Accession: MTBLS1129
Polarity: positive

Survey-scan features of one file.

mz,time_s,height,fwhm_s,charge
725.014,491,2.5e4,3,1
625.931,492,2.7e4,3,2
702.498,492,5.3e4,3,2
623.451,492,4.6e4,3,2
704.978,492,3.3e4,3,2
310.312,493,3.6e5,3,1
680.486,493,8.0e4,3,2
601.440,493,5.8e4,3,2
682.965,493,4.7e4,3,2
603.916,493,3.7e4,3,2
284.295,494,2.6e4,3,1
473.300,494,3.2e4,2,1
658.473,494,1.2e5,3,2
660.953,494,7.1e4,3,2
579.425,494,6.8e4,3,2
581.905,494,4.2e4,3,2
636.460,495,1.5e5,3,2
638.940,495,9.6e4,3,2
557.414,495,7.8e4,3,2
641.415,495,2.5e4,3,2
559.890,496,4.8e4,3,2
614.451,496,1.8e5,3,2
616.928,497,1.1e5,3,2
535.399,497,6.4e4,3,2
537.878,497,4.6e4,3,2
619.401,497,2.8e4,3,2
592.436,497,2.0e5,3,2
594.914,497,1.3e5,3,2
597.391,497,3.2e4,3,2
513.387,498,5.4e4,3,2
336.327,498,5.1e4,3,1
515.865,498,4.6e4,3,2
570.422,499,2.0e5,3,2
572.902,499,1.4e5,3,2
575.378,499,3.7e4,3,2
491.374,499,3.7e4,3,2
493.853,499,3.3e4,3,2
548.408,500,1.8e5,3,2
550.887,500,1.3e5,3,2
553.363,500,3.6e4,3,2
471.840,500,2.2e4,3,2
469.360,500,2.1e4,3,2
526.394,501,1.6e5,3,2
528.875,501,1.2e5,3,2
531.352,501,3.5e4,3,2
517.881,501,2.3e4,3,2
504.382,502,1.1e5,3,2
506.861,502,1.0e5,3,2
509.338,502,3.1e4,3,2
495.870,502,2.4e4,3,2
484.846,503,7.0e4,3,2
482.368,503,5.6e4,3,2
487.323,503,2.8e4,3,2
946.703,503,2.4e4,3,1
788.609,504,3.3e4,5,1
902.676,504,3.2e4,3,1
462.834,504,3.1e4,3,2
858.649,505,3.7e4,3,1
744.575,505,2.4e4,2,-
814.621,507,3.9e4,3,1
770.596,508,4.3e4,3,1
732.554,508,2.4e4,5,1
726.569,509,5.4e4,3,1
612.505,509,2.4e4,3,1
688.531,509,2.6e4,4,1
568.478,510,2.9e4,3,1
682.546,510,4.7e4,3,1
644.506,510,3.1e4,4,1
649.464,510,2.3e4,4,1
529.407,511,4.9e4,2,1
804.549,511,2.7e5,15,1
783.572,511,1.7e5,7,-
638.521,511,6.3e4,3,1
786.598,511,4.3e4,76,-
605.438,511,4.1e4,4,1
524.452,511,3.8e4,2,1
643.474,511,2.9e4,2,-
600.480,511,2.8e4,2,1
708.506,511,2.5e4,11,-
485.382,511,1.3e5,3,1
561.412,511,4.6e4,4,1
480.426,511,3.4e4,3,1
663.453,511,3.1e4,12,-
419.374,512,6.9e4,2,-
517.386,512,3.2e4,4,1
464.429,512,2.1e4,3,-
441.353,512,2.0e5,3,1
594.495,512,7.6e4,3,1
599.449,512,4.4e4,2,-
420.400,512,2.4e4,2,1
397.329,512,2.7e5,3,1
353.303,512,4.7e4,2,1
375.347,512,4.6e4,3,1
555.424,513,1.1e5,3,-
550.469,513,8.6e4,3,1
511.396,514,2.8e5,3,1
506.442,514,8.0e4,2,1
489.414,514,4.1e4,2,-
467.371,514,5.4e5,3,1
445.389,514,1.7e5,3,-
490.444,514,5.1e4,2,1
462.417,514,3.0e4,3,-
467.592,514,2.2e4,2,-
423.344,515,6.7e5,3,1
379.318,515,1.7e5,3,1
401.362,515,7.8e4,3,1
423.554,515,3.5e4,2,1
462.412,515,2.8e4,3,-
413.266,516,6.2e5,5,1
391.283,516,6.6e4,4,1
413.473,516,2.9e4,3,-
780.551,520,7.9e4,7,1
807.568,523,2.2e4,18,-
338.342,526,2.9e6,3,1
321.316,526,9.5e4,3,1
338.673,526,6.5e4,3,-
339.679,526,3.2e4,2,-
784.581,527,8.6e4,16,1
732.554,529,6.8e4,16,-
754.532,530,3.5e4,19,1
733.555,530,2.5e4,15,-
560.501,536,2.2e4,6,1
520.509,537,3.2e4,6,-
758.567,543,1.2e5,38,1
469.386,546,3.7e4,3,1
425.358,547,4.3e4,3,1
304.303,570,3.0e4,2,-
553.392,574,5.7e5,3,1
531.410,574,2.1e5,3,1
553.628,574,2.7e4,3,1
304.303,600,3.2e4,2,-
808.581,610,5.3e4,17,1
558.485,610,3.8e4,4,1
786.599,610,3.6e4,17,1
518.494,610,2.2e4,4,1
429.373,613,1.5e5,4,1
102.128,631,2.3e4,6,1
118.124,631,2.1e5,6,1
124.088,632,2.1e5,108,-
144.983,635,1.7e6,2,1
493.312,635,6.6e4,4,1
537.338,635,6.4e4,4,1
581.366,635,5.5e4,4,1
449.286,635,5.1e4,4,1
625.390,635,3.9e4,3,1
405.261,635,3.8e4,3,1
413.266,635,3.6e4,3,1
669.417,635,2.2e4,3,1
103.956,635,1.0e6,2,1
147.103,635,4.0e4,1,-
850.552,636,9.1e5,1,1
876.569,636,3.8e5,1,1
848.536,636,2.3e5,1,1
798.542,636,1.9e5,1,1
878.581,636,1.4e5,1,1
824.550,636,9.2e4,1,1
430.913,636,7.7e4,1,-
874.553,636,7.1e4,1,1
822.523,636,6.5e4,1,1
802.535,636,5.3e4,2,-
247.167,636,5.2e4,1,-
226.952,636,5.2e4,3,-
362.925,636,4.4e4,1,-
702.861,636,3.7e4,1,-
900.569,636,3.0e4,1,1
349.184,636,2.4e4,2,1
523.854,636,2.2e4,1,1
782.565,636,3.5e6,2,1
808.582,636,1.7e6,2,1
780.551,636,1.5e6,2,1
725.554,636,1.3e6,1,1
810.596,636,7.9e5,2,1
806.564,636,5.5e5,2,1
754.537,636,3.0e5,2,1
832.578,636,2.3e5,2,1
834.595,636,1.5e5,2,1
782.851,636,1.4e5,1,-
768.568,636,1.3e5,2,1
804.551,636,9.4e4,2,1
766.571,636,7.4e4,2,1
723.495,636,5.0e4,1,-
808.868,636,4.8e4,1,-
836.610,636,4.6e4,2,1
666.482,636,3.5e4,1,1
828.548,636,3.4e4,1,1
743.559,636,2.3e4,1,-
912.518,636,2.3e4,1,-
742.536,636,4.4e4,3,-
844.532,636,3.1e4,2,1
761.083,636,2.8e4,2,-
830.566,636,2.7e4,2,1
764.547,636,2.3e4,3,1
760.586,636,4.1e6,2,1
786.600,636,2.7e6,2,1
758.567,636,2.3e6,2,1
703.576,636,1.6e6,2,1
732.555,636,5.1e5,2,1
399.768,636,2.1e5,2,2
371.264,636,1.8e5,2,2
760.863,636,1.8e5,2,1
746.583,636,1.7e5,2,-
214.918,636,1.5e5,2,-
744.582,636,1.2e5,2,1
398.762,636,1.0e5,2,2
412.776,636,9.1e4,2,2
758.849,636,7.8e4,2,-
786.886,636,7.0e4,2,-
750.541,636,6.6e4,2,1
772.588,636,6.4e4,2,-
718.573,636,6.3e4,2,1
724.522,636,6.3e4,2,-
703.844,636,5.2e4,2,-
706.539,636,5.0e4,2,1
747.595,636,4.8e4,2,-
774.611,636,4.4e4,2,1
721.582,636,3.9e4,2,-
411.770,636,3.7e4,2,2
814.633,636,3.5e4,2,-
413.784,636,3.2e4,2,2
506.359,636,2.9e4,2,1
385.754,636,2.7e4,2,2
751.050,636,2.5e4,1,-
728.523,636,2.4e4,2,-
391.777,636,2.4e4,2,-
594.485,636,2.3e4,2,1
464.748,636,2.3e4,2,2
763.606,636,2.2e4,2,-
321.210,636,2.2e4,2,-
791.554,636,2.1e4,2,-
478.330,637,1.6e5,2,1
504.344,637,7.5e4,2,1
141.983,637,6.2e4,2,-
184.072,637,3.8e4,2,-
603.529,637,2.2e4,3,1
139.987,637,1.7e5,5,-
255.942,637,4.6e4,13,-
230.889,637,5.4e4,15,-
407.757,637,2.2e4,3,-
98.961,638,2.8e4,4,-
163.989,638,2.7e4,3,-
137.987,638,1.3e5,4,-
165.986,638,2.6e4,5,-
172.957,638,7.0e4,3,-
96.961,638,6.2e4,5,-
287.888,638,5.0e4,20,-
131.928,638,3.3e4,3,-
174.954,638,2.6e4,3,-
169.977,639,4.6e4,16,1
124.086,639,4.0e4,6,-
113.964,639,4.5e5,22,1
128.951,639,2.5e5,23,1
89.507,639,6.6e4,12,-
111.983,639,2.1e4,17,-
258.887,639,2.6e4,14,-
271.916,640,6.6e4,18,-
130.967,641,1.8e5,14,-
219.896,642,2.4e4,4,-
260.925,642,2.2e4,11,-
158.960,642,5.3e4,17,-
125.987,642,1.8e5,21,-
154.991,651,1.1e5,30,-
182.985,653,3.9e4,30,-
214.920,660,8.1e5,1,-
84.961,660,7.0e5,1,-
344.879,660,1.5e5,2,-
298.045,660,5.8e4,2,-
316.056,660,2.3e4,2,-
141.960,660,2.0e5,41,-
200.995,660,2.5e4,26,-
236.070,683,2.3e4,11,-
84.961,690,7.4e5,1,-
214.920,690,7.2e5,1,1
344.879,690,1.3e5,1,-
298.045,690,8.4e4,2,-
238.887,690,7.7e4,2,-
316.055,690,3.1e4,1,-
273.951,691,2.1e4,8,-
273.951,710,2.3e4,3,-
273.955,713,2.4e4,5,-
128.019,719,2.6e4,60,-
